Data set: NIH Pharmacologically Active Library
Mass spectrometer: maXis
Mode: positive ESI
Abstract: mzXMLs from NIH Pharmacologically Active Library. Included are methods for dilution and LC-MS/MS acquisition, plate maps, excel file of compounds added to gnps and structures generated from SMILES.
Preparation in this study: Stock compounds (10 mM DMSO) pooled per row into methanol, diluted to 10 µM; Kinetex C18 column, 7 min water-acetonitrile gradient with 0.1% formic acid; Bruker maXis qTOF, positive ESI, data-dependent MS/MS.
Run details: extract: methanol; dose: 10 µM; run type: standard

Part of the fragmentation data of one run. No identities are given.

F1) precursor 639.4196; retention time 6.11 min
171.055:591 179.001:746 200.115:591 218.113:605 226.188:675 227.012:746 231.905:619 246.056:675 272.165:704 287.143:732 298.052:605 301.146:999 305.127:535 321.740:647 357.154:633 361.188:549 363.148:605 365.180:661 409.282:549 413.816:591 509.765:577 554.316:605

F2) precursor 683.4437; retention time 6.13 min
139.883:421 149.085:470 155.059:764 157.105:441 170.091:421 178.919:441 199.087:647 243.128:911 246.112:519 287.143:901 347.158:999 391.204:441 406.145:539 413.262:421 440.196:548 534.314:607 597.320:822 598.320:451 622.125:451 626.401:500 681.084:509 681.604:695

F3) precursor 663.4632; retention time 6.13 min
117.101:155 149.099:145 251.045:301 301.138:288 310.144:168 315.112:181 327.073:275 328.090:149 362.943:158 370.247:165 383.143:634 384.130:210 385.010:162 390.265:149 439.206:621 440.214:210 495.265:999 551.320:314 552.335:265 559.084:149 607.398:165 663.455:158

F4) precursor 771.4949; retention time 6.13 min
180.977:241 188.055:164 222.836:225 263.233:169 301.124:210 334.218:179 335.846:205 341.137:246 358.144:174 358.841:256 371.164:210 373.003:236 411.116:215 427.828:169 460.507:205 495.242:184 495.402:225 509.122:164 526.855:169 686.424:184 768.690:190 771.490:999

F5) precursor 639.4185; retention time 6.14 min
58.998:396 153.053:357 155.056:492 199.097:412 200.098:492 215.087:373 216.093:365 281.129:365 301.139:690 360.332:420 361.188:999 362.201:634 363.200:603 365.196:714 367.199:476 379.128:404 389.187:864 444.797:436 494.490:365 553.293:848 562.454:365 637.202:381

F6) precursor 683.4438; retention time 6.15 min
127.130:571 155.064:473 200.104:571 230.117:749 244.118:464 245.164:446 348.184:464 383.137:553 391.474:464 412.473:571 420.238:464 435.207:491 439.209:731 489.413:562 495.265:758 496.293:437 551.335:999 552.337:669 597.326:990 598.315:607 607.406:607 681.474:678

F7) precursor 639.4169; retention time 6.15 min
142.059:219 155.069:338 156.077:251 183.098:233 187.093:214 215.087:269 230.114:233 232.093:210 257.130:224 274.094:328 279.059:256 281.123:274 287.138:511 295.146:246 318.787:233 347.176:224 389.181:415 390.188:438 395.204:256 450.820:214 553.289:999 637.891:224

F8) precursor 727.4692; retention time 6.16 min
126.946:189 204.011:168 214.035:222 260.955:176 271.916:160 319.125:168 345.837:185 359.863:189 372.246:176 381.722:239 390.116:201 410.842:176 416.842:176 417.977:176 450.275:160 495.057:185 508.076:243 595.616:189 684.043:235 685.434:965 686.437:437 727.465:999

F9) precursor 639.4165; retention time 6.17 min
111.043:455 155.070:935 170.087:352 171.063:632 186.086:558 199.096:401 200.099:313 206.031:362 218.074:372 228.126:323 230.117:392 243.117:460 259.117:313 287.139:490 347.160:377 375.206:646 389.186:416 391.195:333 513.273:367 553.298:999 554.306:382 583.344:392

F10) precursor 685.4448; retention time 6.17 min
131.900:81 156.074:115 158.055:95 176.087:85 199.094:91 200.105:89 243.117:105 262.849:83 271.168:99 315.166:87 315.222:83 331.154:89 362.811:77 401.173:87 496.269:93 516.157:99 552.347:87 570.721:99 663.996:89 683.435:999 683.532:83 685.435:965

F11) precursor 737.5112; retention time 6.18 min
135.124:548 189.882:628 205.084:596 224.109:725 251.083:999 253.115:757 263.098:564 303.080:532 406.280:564 435.910:613 452.521:532 457.088:645 546.288:693 571.982:628 575.443:774 582.238:967 597.931:580 607.906:725 611.596:677 638.600:548 679.663:564 735.490:564

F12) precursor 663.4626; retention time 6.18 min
214.259:132 221.030:132 277.186:154 310.912:151 327.077:311 328.108:210 362.966:145 365.154:145 368.038:135 383.140:443 384.143:145 439.204:757 490.334:135 495.266:999 496.273:490 535.079:138 551.324:333 552.272:145 552.333:242 553.339:258 583.631:138 612.360:157

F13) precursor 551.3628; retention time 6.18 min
46.060:248 140.076:242 156.069:543 157.080:346 169.085:283 199.097:768 216.069:242 231.120:260 232.084:242 247.069:248 247.207:323 271.142:312 287.143:237 309.093:271 316.113:248 384.823:300 398.144:254 433.495:341 447.286:312 465.250:999 467.259:289 545.237:271

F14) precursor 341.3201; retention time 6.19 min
97.106:304 98.105:304 109.099:490 112.124:261 114.091:285 128.115:279 141.081:267 166.916:261 169.881:292 189.159:310 239.957:267 254.295:267 266.289:763 267.233:385 267.280:478 268.299:502 269.307:304 278.038:273 278.294:385 284.292:261 296.296:999 311.161:323

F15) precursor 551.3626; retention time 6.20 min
98.034:37 119.086:34 125.049:38 159.864:39 171.057:35 177.826:34 188.063:35 199.097:51 202.109:35 215.088:101 271.158:36 272.159:35 303.148:46 331.171:49 400.245:35 425.213:44 463.112:37 465.249:69 466.239:35 481.241:35 513.538:42 551.355:999

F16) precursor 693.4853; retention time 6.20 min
192.978:50 219.058:55 253.144:62 280.169:55 301.142:48 307.085:69 327.099:63 357.154:48 359.807:50 401.161:57 406.910:62 419.172:174 423.480:52 427.261:55 436.147:55 507.952:58 587.412:54 673.456:62 678.408:54 679.544:59 681.470:69 693.476:999

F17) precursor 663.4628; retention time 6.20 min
133.091:126 251.049:120 311.913:120 327.072:283 359.837:149 383.139:461 401.142:137 419.187:143 435.815:129 437.816:146 439.207:721 440.202:207 441.233:155 476.894:137 495.260:999 497.230:126 529.262:126 551.325:450 552.326:219 553.342:199 582.411:123 608.397:219

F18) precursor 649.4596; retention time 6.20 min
68.006:890 128.043:963 156.881:691 211.061:799 213.102:836 233.983:745 262.775:799 287.145:727 301.137:944 304.155:872 311.214:999 312.043:763 321.248:691 375.252:727 394.046:745 457.003:818 468.004:691 474.753:963 478.211:944 484.285:908 509.325:691 604.407:727

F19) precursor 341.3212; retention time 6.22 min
91.055:228 95.084:219 109.099:547 110.107:301 112.111:214 123.008:255 126.133:246 140.961:224 154.952:210 159.892:260 169.134:224 244.912:224 252.274:310 254.276:237 266.285:999 267.288:370 268.297:876 269.300:210 278.288:292 279.291:347 296.292:926 297.298:292

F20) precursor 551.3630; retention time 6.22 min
78.010:389 111.047:433 141.053:424 155.067:557 156.074:389 158.964:380 171.065:999 175.151:513 188.063:725 192.931:424 199.096:504 201.071:601 207.147:389 215.089:645 228.159:389 271.147:398 303.141:424 382.224:371 434.947:442 465.250:460 488.081:380 532.513:371

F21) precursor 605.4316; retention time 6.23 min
140.083:46 157.050:29 214.061:32 222.144:28 286.740:29 299.900:34 315.194:170 323.066:36 327.161:27 327.341:29 364.131:33 393.201:29 405.831:30 411.032:48 437.240:78 537.637:34 570.869:31 586.371:29 595.977:34 597.868:31 602.056:32 605.425:999

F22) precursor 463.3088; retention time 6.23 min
108.964:624 127.031:487 188.077:487 199.098:612 215.091:487 228.096:874 251.017:549 255.855:525 307.140:487 337.271:687 339.148:612 352.214:562 358.679:549 377.196:999 378.114:549 378.195:699 393.670:600 404.253:500 407.822:487 414.035:649 440.285:587 455.218:500

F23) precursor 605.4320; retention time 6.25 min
114.846:171 134.018:152 265.145:145 276.901:119 278.921:152 298.953:132 315.193:999 316.196:231 322.168:122 327.081:135 334.021:129 334.200:155 336.981:129 349.727:145 353.148:129 372.162:132 393.962:175 425.050:122 553.896:148 585.633:148 603.697:125 603.854:148

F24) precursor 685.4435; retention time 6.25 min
192.146:310 193.127:356 246.113:279 250.176:279 368.978:356 390.147:348 405.170:325 446.293:341 463.274:263 506.409:348 511.762:325 512.013:364 524.387:317 560.553:341 573.225:302 585.700:395 591.383:287 596.228:271 634.918:387 649.231:294 670.246:356 683.435:999

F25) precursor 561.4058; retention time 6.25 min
97.017:824 122.096:650 149.097:650 155.069:840 218.952:698 239.793:698 240.163:999 274.891:650 276.990:618 293.179:904 304.078:761 315.190:586 375.660:951 378.849:872 393.212:618 423.222:555 477.110:586 490.391:745 492.655:555 513.330:586 527.760:602 557.758:586

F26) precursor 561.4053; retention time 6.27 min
112.062:675 220.926:605 273.806:704 289.101:549 290.880:549 293.152:492 302.148:535 314.989:619 352.378:774 359.852:563 392.715:633 393.212:999 404.865:648 428.306:704 432.203:507 459.986:633 463.771:648 470.469:521 480.991:633 502.105:507 517.337:648 555.743:675

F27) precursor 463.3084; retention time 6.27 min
127.953:140 135.117:148 185.119:140 232.739:210 232.921:181 267.077:164 268.105:156 283.175:160 290.096:193 319.043:144 337.170:173 339.210:156 345.655:218 377.197:160 378.183:177 383.162:144 385.272:160 401.177:164 418.355:152 437.199:169 452.262:169 463.302:999

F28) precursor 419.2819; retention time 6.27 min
111.043:799 133.100:799 148.076:672 149.024:836 155.069:691 156.079:781 186.089:763 191.121:817 198.973:745 238.962:691 244.162:836 293.139:745 313.074:781 315.374:999 328.154:836 333.167:654 333.927:763 334.381:727 352.673:672 369.031:763 388.423:745 407.331:727

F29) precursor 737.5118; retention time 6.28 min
161.112:500 214.880:534 215.067:723 235.086:706 276.977:568 296.943:758 321.850:517 324.925:482 339.206:637 363.182:482 371.045:637 371.168:586 383.828:689 394.345:586 462.983:551 463.656:603 469.679:517 486.924:620 523.262:500 537.041:999 656.105:500 735.446:534

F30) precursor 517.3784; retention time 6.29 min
115.015:38 171.032:45 203.147:47 231.868:45 247.000:38 258.892:41 260.933:51 271.926:40 301.156:49 311.969:46 313.814:45 315.901:38 323.177:41 333.073:46 349.190:132 350.326:39 363.296:38 367.157:40 415.892:39 499.375:51 514.855:47 517.371:999

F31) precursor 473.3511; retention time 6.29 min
133.984:56 150.918:85 150.938:63 194.937:102 272.096:96 299.859:89 305.155:60 308.925:69 318.027:82 335.117:98 348.786:56 350.177:54 361.266:69 367.737:65 378.889:56 387.150:72 403.173:62 408.397:74 434.370:87 462.264:56 471.329:62 473.344:999

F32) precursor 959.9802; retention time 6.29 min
118.098:306 121.021:283 158.969:365 184.105:268 294.169:246 298.151:268 324.950:365 409.774:291 439.166:231 452.822:276 507.826:268 521.788:425 537.817:365 566.848:246 582.891:268 597.289:246 665.792:283 685.438:999 686.437:395 697.724:253 775.642:268 868.988:320

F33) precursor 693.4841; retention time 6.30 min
126.890:174 160.993:178 178.142:149 280.273:149 287.141:220 325.054:191 350.841:178 354.890:145 371.157:195 372.155:153 398.197:153 403.225:149 460.785:199 466.154:191 474.133:187 496.812:153 565.413:187 589.213:145 592.260:228 601.167:166 691.477:162 693.476:999

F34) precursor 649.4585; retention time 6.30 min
237.132:703 243.090:906 258.147:647 261.048:629 286.151:666 322.176:721 331.230:703 348.184:592 354.196:647 372.969:629 421.238:962 424.291:647 434.291:573 462.281:870 467.736:647 490.343:573 530.751:999 535.328:703 539.036:703 565.782:573 595.321:777 603.397:703

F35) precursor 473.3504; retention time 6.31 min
131.083:178 163.073:161 181.055:110 202.102:125 211.006:110 221.868:140 233.085:134 250.182:101 289.060:98 292.989:172 295.118:131 305.180:98 308.946:119 321.786:101 340.943:119 342.916:131 387.236:146 391.155:128 401.066:101 411.270:101 431.777:146 473.345:999

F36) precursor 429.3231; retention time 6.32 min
135.050:70 145.050:73 163.106:56 182.233:60 216.172:111 217.092:59 231.115:87 262.149:91 267.093:73 288.793:71 291.009:46 310.179:56 311.179:54 311.309:57 322.401:65 327.002:68 346.078:46 352.965:48 353.972:56 413.270:59 427.010:68 429.318:999

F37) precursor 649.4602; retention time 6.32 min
185.075:91 271.798:113 287.979:111 299.008:99 311.168:96 312.296:89 314.883:99 315.028:99 322.951:99 365.101:118 371.160:113 377.165:82 378.188:84 389.256:82 449.153:96 504.727:101 540.456:87 564.259:84 605.445:91 607.724:111 647.446:89 649.452:999

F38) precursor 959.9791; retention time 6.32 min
180.068:98 220.067:122 226.949:128 236.985:106 263.185:106 339.178:117 362.910:101 467.212:101 487.131:109 541.604:128 567.531:128 569.690:125 611.041:112 631.994:106 658.821:112 685.432:292 686.440:999 686.519:112 687.449:252 702.764:101 732.083:104 816.305:104

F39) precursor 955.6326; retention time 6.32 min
111.985:49 128.952:38 254.727:47 291.189:57 293.169:72 294.059:40 294.186:49 316.191:65 369.434:43 459.850:73 518.974:46 536.162:40 558.784:41 602.417:40 617.166:47 684.778:40 685.044:51 685.436:999 686.438:405 686.545:41 687.444:132 688.438:75

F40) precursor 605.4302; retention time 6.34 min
128.943:618 158.964:763 183.018:836 213.933:745 217.109:691 233.067:836 240.997:872 259.116:781 293.162:618 304.884:672 335.212:709 339.162:745 349.183:745 353.271:781 368.428:908 371.164:727 371.916:763 401.169:817 422.027:654 458.259:999 477.358:691 510.906:745

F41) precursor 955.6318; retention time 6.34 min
188.030:67 226.948:54 293.165:159 475.833:56 482.831:76 529.779:58 550.991:70 552.857:62 577.770:68 599.737:58 668.789:67 675.419:58 685.435:999 685.605:74 686.435:675 687.438:233 688.456:56 693.667:54 703.328:62 703.439:56 779.065:71 938.634:59

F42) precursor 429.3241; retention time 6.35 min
153.070:240 158.966:226 178.068:174 183.918:179 191.994:137 231.002:269 231.193:141 243.096:137 259.812:184 293.183:254 301.170:151 311.277:189 312.292:165 324.781:203 328.328:170 344.188:170 362.087:165 384.242:174 385.245:151 410.349:179 414.991:170 429.318:999

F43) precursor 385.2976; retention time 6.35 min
52.043:749 54.956:845 97.106:999 101.024:922 109.101:826 120.970:980 127.957:749 133.068:711 141.072:826 150.132:942 198.129:845 204.175:672 204.975:749 216.945:999 217.106:615 233.027:653 255.158:980 287.141:749 305.099:903 311.280:615 339.228:865 368.365:692

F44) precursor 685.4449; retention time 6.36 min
100.040:45 107.081:56 107.967:56 184.886:46 293.165:43 310.919:46 363.831:43 375.251:50 384.140:42 439.178:43 465.968:47 495.265:42 496.266:78 535.875:45 552.316:42 554.327:43 582.036:47 592.986:44 597.030:54 670.596:49 683.412:42 685.437:999

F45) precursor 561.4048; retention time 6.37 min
101.054:108 133.084:138 161.064:126 166.926:108 184.891:141 197.978:126 245.885:111 293.167:117 295.173:132 296.960:141 327.859:141 345.211:152 362.007:132 363.171:114 381.115:117 401.217:108 425.230:111 441.228:135 489.981:111 502.323:117 549.936:138 561.398:999

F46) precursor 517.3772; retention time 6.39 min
117.084:61 125.101:73 179.927:59 226.161:66 241.866:72 256.167:86 262.781:68 290.904:63 329.039:55 357.150:59 362.394:81 370.203:66 372.781:52 378.195:61 388.357:54 422.825:66 429.291:50 477.324:63 498.259:66 505.201:50 515.221:59 517.370:999

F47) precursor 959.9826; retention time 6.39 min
129.989:398 226.954:390 295.190:284 297.240:520 301.122:349 319.260:439 421.242:292 430.281:284 450.124:333 650.444:300 677.034:333 684.653:447 685.340:292 685.439:601 686.432:999 687.424:292 688.428:300 701.319:422 701.751:300 744.879:357 784.525:357 895.359:309

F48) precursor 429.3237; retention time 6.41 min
120.077:705 126.861:705 138.985:557 161.135:835 164.015:540 179.028:540 193.111:655 216.023:688 233.092:950 243.013:787 243.134:655 281.818:835 304.884:655 313.331:540 324.323:770 324.359:999 391.104:540 398.312:574 403.145:606 408.864:835 409.033:590 425.173:639

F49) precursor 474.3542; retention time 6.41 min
133.062:391 147.118:456 171.063:445 180.092:576 207.009:467 233.164:423 236.106:380 237.154:435 241.062:543 249.185:510 252.913:565 268.990:402 284.148:380 362.163:445 370.199:358 371.345:510 376.328:413 399.290:380 429.283:369 447.072:467 470.219:369 474.351:999

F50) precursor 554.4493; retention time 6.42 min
102.095:495 105.071:466 116.074:590 117.955:380 123.116:504 138.065:400 186.968:419 187.025:476 200.084:371 206.898:380 228.207:400 229.915:447 249.984:371 281.193:476 283.261:999 284.265:400 300.815:533 340.323:542 341.325:638 374.231:552 551.342:590 552.358:419

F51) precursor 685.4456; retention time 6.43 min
88.991:24 157.100:26 219.091:24 226.952:28 274.957:30 314.887:32 324.990:27 329.097:23 329.245:25 384.141:38 402.239:32 434.333:23 439.197:28 475.760:25 497.269:45 502.762:24 525.350:25 553.362:26 683.438:28 683.660:28 683.774:28 685.435:999

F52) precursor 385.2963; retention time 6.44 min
109.066:112 120.079:50 123.081:61 124.079:65 133.085:72 146.128:62 153.048:53 160.088:52 170.107:56 173.073:49 181.047:59 188.058:53 188.921:59 199.159:53 202.184:60 215.021:91 269.114:54 309.213:62 324.327:59 346.915:55 378.866:54 385.292:999

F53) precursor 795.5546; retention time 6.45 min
125.054:137 131.168:160 182.120:120 219.179:107 279.091:124 292.924:114 302.149:167 341.274:114 356.869:127 371.177:107 374.189:137 385.207:110 396.828:144 466.219:170 476.016:107 685.432:371 686.441:187 690.201:107 734.541:154 756.424:117 792.401:110 795.550:999

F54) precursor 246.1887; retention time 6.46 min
61.080:44 108.012:47 127.007:45 133.919:41 162.056:46 174.100:42 175.093:43 187.883:45 189.109:78 201.118:73 214.118:42 215.129:122 216.137:215 216.269:43 221.108:111 222.108:73 222.777:51 230.153:999 231.159:446 232.158:78 232.186:50 246.186:816

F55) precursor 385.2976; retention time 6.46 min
107.049:179 108.056:168 149.083:124 153.043:151 181.047:161 226.188:155 235.804:168 237.970:124 273.158:124 279.287:127 287.118:151 305.298:124 322.305:120 330.850:124 332.412:172 338.207:120 342.080:127 344.218:151 345.856:185 383.318:130 383.743:137 385.294:999

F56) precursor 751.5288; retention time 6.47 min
102.087:694 107.961:555 149.139:527 199.120:777 205.877:694 262.108:583 395.739:680 419.007:555 475.200:680 479.279:583 526.939:569 534.049:666 543.705:666 568.447:721 570.342:527 632.810:597 653.326:610 654.291:541 679.139:569 709.375:999 710.379:985 711.351:625

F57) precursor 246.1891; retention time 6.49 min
95.938:248 111.970:236 117.962:186 129.000:310 129.070:285 132.081:304 133.064:230 160.000:217 168.026:236 183.196:298 187.856:267 191.168:292 193.930:310 200.118:323 216.130:292 216.147:403 230.048:217 230.078:223 230.156:999 231.155:372 232.178:316 234.982:205

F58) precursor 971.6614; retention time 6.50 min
206.915:163 212.936:196 236.988:196 267.194:167 269.963:179 270.160:184 290.208:179 305.065:179 307.140:163 311.254:302 312.251:318 376.255:167 377.244:167 467.792:175 627.459:175 665.078:179 685.434:999 686.445:249 687.445:167 704.422:200 952.590:184 969.680:188

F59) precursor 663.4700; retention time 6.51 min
117.079:25 147.119:34 174.934:22 252.311:25 307.114:25 327.079:116 328.079:36 363.180:54 376.243:24 383.146:151 384.143:36 385.149:26 439.203:271 439.255:22 440.198:48 495.264:203 496.273:118 497.266:23 551.328:114 552.329:57 607.396:48 663.465:999

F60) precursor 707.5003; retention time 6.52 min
223.267:401 253.999:435 286.929:350 329.237:487 340.120:384 365.188:359 377.257:418 395.180:359 418.884:401 420.291:376 424.262:367 439.278:401 495.266:999 496.267:615 549.189:461 551.330:572 553.653:367 591.379:350 607.341:350 608.390:410 663.462:487 664.441:598

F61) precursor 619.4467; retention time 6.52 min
133.094:30 201.118:29 217.203:31 253.068:27 288.198:27 293.189:34 330.803:33 332.887:33 350.885:29 356.173:31 376.250:62 391.280:27 397.796:30 419.806:29 421.790:29 437.235:44 459.030:27 514.404:29 543.671:32 560.238:33 602.827:28 619.439:999

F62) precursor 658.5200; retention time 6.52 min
89.062:403 133.083:889 177.109:467 184.007:348 184.883:412 251.045:376 291.114:394 307.105:376 313.222:358 327.083:422 337.892:532 383.141:752 439.202:889 495.132:376 495.255:889 495.340:376 547.251:623 551.318:779 551.328:999 559.348:422 622.840:440 656.345:586

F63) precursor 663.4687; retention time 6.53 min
148.115:53 251.050:89 307.112:56 327.077:172 328.085:70 383.140:395 384.140:106 394.318:42 439.201:534 440.209:278 441.205:41 481.266:44 495.264:459 496.267:266 497.270:56 551.327:319 552.331:93 553.347:58 607.380:44 607.391:47 608.410:63 663.465:999
